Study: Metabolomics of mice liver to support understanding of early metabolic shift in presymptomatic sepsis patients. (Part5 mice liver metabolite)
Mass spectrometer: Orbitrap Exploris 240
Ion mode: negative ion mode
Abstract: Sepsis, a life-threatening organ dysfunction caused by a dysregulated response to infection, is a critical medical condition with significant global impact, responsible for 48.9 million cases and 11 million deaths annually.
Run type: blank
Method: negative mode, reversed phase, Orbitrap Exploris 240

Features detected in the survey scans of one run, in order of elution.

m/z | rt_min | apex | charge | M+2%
417.849 | 14.40 | 4.2e4 | - | -
166.994 | 14.40 | 3.8e4 | - | -
155.897 | 14.40 | 3.2e4 | - | -
218.952 | 14.40 | 3.0e4 | - | -
101.981 | 14.40 | 2.7e4 | - | -
701.156 | 14.40 | 2.7e4 | - | -
672.780 | 14.41 | 4.5e4 | - | -
501.155 | 14.41 | 4.1e4 | - | -
328.891 | 14.41 | 3.5e4 | - | -
452.923 | 14.41 | 3.4e4 | - | -
404.161 | 14.41 | 3.2e4 | - | -
181.907 | 14.41 | 3.0e4 | - | -
192.891 | 14.41 | 3.0e4 | - | -
619.767 | 14.42 | 5.4e4 | - | -
146.884 | 14.42 | 4.5e4 | - | -
437.814 | 14.42 | 3.6e4 | - | -
591.120 | 14.42 | 3.6e4 | - | -
498.850 | 14.42 | 2.6e4 | - | -
712.458 | 14.43 | 6.4e4 | 1 | -
452.181 | 14.43 | 5.5e4 | - | -
327.831 | 14.43 | 4.1e4 | - | -
86.947 | 14.43 | 3.9e4 | - | -
325.907 | 14.43 | 3.8e4 | - | -
404.954 | 14.43 | 3.7e4 | - | -
146.942 | 14.43 | 3.2e4 | - | -
470.198 | 14.45 | 9.4e4 | - | -
102.934 | 14.45 | 9.3e4 | - | -
384.874 | 14.45 | 5.8e4 | - | -
157.863 | 14.45 | 4.4e4 | - | -
403.166 | 14.45 | 3.3e4 | - | -
154.974 | 14.45 | 3.1e4 | - | -
419.240 | 14.45 | 3.1e4 | - | -
330.899 | 14.45 | 3.0e4 | - | -
522.777 | 14.45 | 3.0e4 | - | -
444.106 | 14.46 | 6.8e4 | - | -
440.156 | 14.46 | 6.6e4 | - | -
575.125 | 14.46 | 5.7e4 | - | -
410.198 | 14.46 | 4.1e4 | - | -
542.180 | 14.46 | 3.5e4 | - | -
191.932 | 14.46 | 3.4e4 | - | -
491.182 | 14.46 | 3.2e4 | - | -
128.871 | 14.46 | 3.1e4 | - | -
293.178 | 14.46 | 2.8e4 | - | -
309.174 | 14.46 | 2.7e4 | - | -
466.161 | 14.47 | 7.1e4 | - | -
446.103 | 14.47 | 6.8e4 | - | -
340.203 | 14.47 | 3.9e4 | - | -
156.895 | 14.48 | 4.5e4 | - | -
426.829 | 14.48 | 3.9e4 | - | -
407.879 | 14.48 | 3.6e4 | - | -
448.100 | 14.48 | 3.2e4 | - | -
117.000 | 14.48 | 3.1e4 | - | -
518.831 | 14.49 | 5.2e4 | - | -
176.949 | 14.49 | 4.1e4 | - | -
324.835 | 14.49 | 4.0e4 | - | -
367.877 | 14.49 | 3.7e4 | - | -
350.858 | 14.49 | 3.6e4 | - | -
130.984 | 14.49 | 3.4e4 | - | -
174.952 | 14.49 | 3.3e4 | - | -
598.855 | 14.49 | 3.2e4 | - | -
159.947 | 14.49 | 3.1e4 | - | -
319.890 | 14.49 | 2.9e4 | - | -
256.921 | 14.49 | 2.7e4 | - | -
576.863 | 14.50 | 4.8e4 | - | -
327.907 | 14.50 | 3.4e4 | - | -
306.908 | 14.50 | 2.6e4 | - | -
202.929 | 14.51 | 4.7e4 | - | -
455.787 | 14.51 | 3.6e4 | - | -
187.097 | 14.51 | 3.2e4 | - | -
159.887 | 14.51 | 3.2e4 | - | -
228.897 | 14.51 | 3.2e4 | - | -
191.937 | 14.51 | 2.9e4 | - | -
793.691 | 14.52 | 3.6e4 | - | -
186.853 | 14.52 | 3.6e4 | - | -
135.895 | 14.52 | 3.3e4 | - | -
557.813 | 14.53 | 3.3e4 | - | -
594.839 | 14.53 | 3.2e4 | - | -
147.942 | 14.53 | 3.1e4 | - | -
250.884 | 14.53 | 2.9e4 | - | -
276.896 | 14.54 | 4.0e4 | - | -
641.777 | 14.54 | 3.6e4 | - | -
450.843 | 14.55 | 4.4e4 | - | -
318.798 | 14.55 | 3.4e4 | - | -
355.850 | 14.55 | 3.0e4 | - | -
206.855 | 14.55 | 2.9e4 | - | -
154.974 | 14.57 | 3.9e4 | - | -
474.781 | 14.58 | 3.9e4 | - | -
141.936 | 14.58 | 2.9e4 | - | -
365.884 | 14.59 | 5.3e4 | - | -
611.717 | 14.59 | 2.8e4 | - | -
246.908 | 14.60 | 3.4e4 | - | -
264.889 | 14.60 | 3.0e4 | - | -
507.876 | 14.60 | 3.0e4 | - | -
195.855 | 14.60 | 2.8e4 | - | -
199.851 | 14.61 | 4.3e4 | - | -
259.872 | 14.61 | 4.2e4 | - | -
86.947 | 14.61 | 3.9e4 | - | -
222.841 | 14.61 | 3.7e4 | - | -
669.749 | 14.61 | 3.5e4 | - | -
262.858 | 14.62 | 3.5e4 | - | -
155.897 | 14.62 | 3.5e4 | - | -
130.940 | 14.62 | 3.1e4 | - | -
147.939 | 14.63 | 3.8e4 | - | -
468.816 | 14.63 | 3.8e4 | - | -
274.960 | 14.63 | 3.5e4 | - | -
260.902 | 14.63 | 3.2e4 | - | -
130.984 | 14.63 | 3.2e4 | - | -
119.033 | 14.63 | 3.1e4 | - | -
527.808 | 14.63 | 3.1e4 | - | -
336.846 | 14.63 | 2.8e4 | - | -
325.906 | 14.63 | 2.6e4 | - | -
278.890 | 14.64 | 4.3e4 | - | -
285.853 | 14.64 | 4.1e4 | - | -
330.827 | 14.64 | 3.2e4 | - | -
372.901 | 14.64 | 3.1e4 | - | -
214.926 | 14.64 | 2.8e4 | - | -
172.830 | 14.64 | 2.5e4 | - | -
102.934 | 14.65 | 1.0e5 | - | -
172.894 | 14.65 | 4.1e4 | - | -
320.834 | 14.65 | 3.6e4 | - | -
209.928 | 14.65 | 2.6e4 | - | -
518.832 | 14.66 | 3.6e4 | - | -
238.858 | 14.67 | 3.8e4 | - | -
147.942 | 14.67 | 3.7e4 | - | -
173.876 | 14.67 | 3.4e4 | - | -
199.887 | 14.67 | 2.9e4 | - | -
526.810 | 14.67 | 2.8e4 | - | -
167.923 | 14.67 | 2.7e4 | - | -
266.896 | 14.69 | 4.3e4 | - | -
199.894 | 14.69 | 3.7e4 | - | -
159.887 | 14.69 | 3.6e4 | - | -
790.694 | 14.69 | 3.5e4 | - | -
231.871 | 14.69 | 3.4e4 | - | -
557.871 | 14.69 | 3.3e4 | - | -
134.875 | 14.69 | 3.2e4 | - | -
192.890 | 14.69 | 3.1e4 | - | -
525.772 | 14.69 | 3.0e4 | - | -
100.953 | 14.69 | 2.8e4 | - | -
624.708 | 14.69 | 2.7e4 | - | -
214.880 | 14.70 | 3.1e4 | - | -
793.691 | 14.70 | 3.0e4 | - | -
446.832 | 14.70 | 3.0e4 | - | -
579.813 | 14.71 | 5.0e4 | - | -
778.711 | 14.71 | 3.9e4 | - | -
407.879 | 14.71 | 3.8e4 | - | -
244.884 | 14.71 | 3.7e4 | - | -
606.788 | 14.71 | 3.4e4 | - | -
517.779 | 14.71 | 3.3e4 | - | -
248.922 | 14.71 | 3.0e4 | - | -
220.945 | 14.71 | 2.5e4 | - | -
463.890 | 14.72 | 4.2e4 | - | -
437.814 | 14.72 | 3.7e4 | - | -
284.878 | 14.72 | 3.1e4 | - | -
116.907 | 14.72 | 3.1e4 | - | -
343.893 | 14.72 | 3.0e4 | - | -
227.887 | 14.72 | 2.9e4 | - | -
350.858 | 14.72 | 2.7e4 | - | -
392.869 | 14.72 | 2.2e4 | - | -
306.925 | 14.73 | 3.4e4 | - | -
156.895 | 14.73 | 3.4e4 | - | -
414.851 | 14.73 | 3.4e4 | - | -
667.705 | 14.73 | 3.1e4 | - | -
337.876 | 14.73 | 2.8e4 | - | -
114.949 | 14.73 | 2.8e4 | - | -
189.889 | 14.74 | 3.7e4 | - | -
141.936 | 14.74 | 3.6e4 | - | -
591.762 | 14.74 | 3.6e4 | - | -
748.724 | 14.74 | 3.5e4 | - | -
582.881 | 14.74 | 3.3e4 | - | -
287.939 | 14.74 | 3.2e4 | - | -
208.977 | 14.74 | 3.2e4 | - | -
602.766 | 14.74 | 2.5e4 | - | -
235.827 | 14.76 | 5.1e4 | - | -
171.947 | 14.76 | 3.7e4 | - | -
228.897 | 14.76 | 3.6e4 | - | -
209.919 | 14.77 | 3.8e4 | - | -
464.802 | 14.77 | 3.7e4 | - | -
325.907 | 14.77 | 3.5e4 | - | -
644.851 | 14.77 | 3.3e4 | - | -
191.843 | 14.77 | 3.3e4 | - | -
204.897 | 14.77 | 2.4e4 | - | -
342.825 | 14.78 | 3.4e4 | - | -
191.946 | 14.78 | 3.4e4 | - | -
450.843 | 14.78 | 3.3e4 | - | -
262.858 | 14.78 | 3.2e4 | - | -
172.830 | 14.80 | 3.5e4 | - | -
507.876 | 14.80 | 3.4e4 | - | -
172.894 | 14.80 | 3.4e4 | - | -
224.909 | 14.80 | 3.3e4 | - | -
822.726 | 14.80 | 2.9e4 | - | -
187.936 | 14.80 | 2.6e4 | - | -
398.887 | 14.80 | 2.5e4 | - | -
271.874 | 14.81 | 3.3e4 | - | -
261.881 | 14.81 | 3.2e4 | - | -
215.862 | 14.81 | 3.1e4 | - | -
259.872 | 14.81 | 3.0e4 | - | -
320.834 | 14.81 | 2.9e4 | - | -
187.098 | 14.81 | 2.8e4 | - | -
186.853 | 14.81 | 2.8e4 | - | -
117.000 | 14.81 | 2.7e4 | - | -
